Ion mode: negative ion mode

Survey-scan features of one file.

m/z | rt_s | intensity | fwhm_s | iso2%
307.773 | 133 | 4.5e1 | 34 | -
250.933 | 134 | 3.6e1 | 11 | -
362.716 | 136 | 3.6e1 | 10 | -
301.780 | 136 | 3.6e1 | 5 | -
464.053 | 141 | 1.4e3 | 4 | 19
300.778 | 141 | 4.1e1 | 8 | -
509.041 | 142 | 3.9e1 | 5 | -
248.931 | 147 | 4.5e1 | 21 | -
302.778 | 148 | 6.4e1 | 14 | -
305.774 | 150 | 4.9e1 | 22 | -
240.858 | 150 | 3.7e1 | 13 | -
406.013 | 152 | 9.5e2 | 4 | -
463.032 | 152 | 3.9e2 | 6 | -
477.010 | 152 | 2.4e2 | 6 | -
408.012 | 152 | 1.7e2 | 4 | -
479.018 | 152 | 1.6e2 | 8 | -
422.008 | 152 | 8.8e1 | 4 | -
465.030 | 152 | 6.0e1 | 5 | -
246.926 | 153 | 3.8e1 | 33 | -
307.774 | 154 | 3.6e1 | 6 | -
308.769 | 155 | 4.7e1 | 11 | -
156.060 | 156 | 3.6e1 | 4 | -
374.046 | 158 | 1.3e2 | 5 | -
303.774 | 158 | 4.3e1 | 10 | -
362.712 | 159 | 3.6e1 | 6 | -
727.164 | 161 | 5.8e1 | 4 | -
305.770 | 161 | 5.1e1 | 7 | -
248.928 | 163 | 4.6e1 | 50 | -
302.776 | 164 | 6.8e1 | 91 | -
307.771 | 165 | 5.6e1 | 24 | -
479.072 | 168 | 1.5e3 | 4 | -
480.070 | 168 | 1.4e3 | 3 | -
533.990 | 168 | 3.1e2 | 4 | -
579.992 | 168 | 1.8e2 | 3 | -
683.906 | 168 | 1.3e2 | 4 | -
604.948 | 168 | 9.8e1 | 3 | -
436.023 | 168 | 4.4e1 | 27 | -
478.065 | 170 | 2.0e3 | 5 | -
308.768 | 170 | 5.1e1 | 9 | -
146.892 | 170 | 4.2e1 | 72 | -
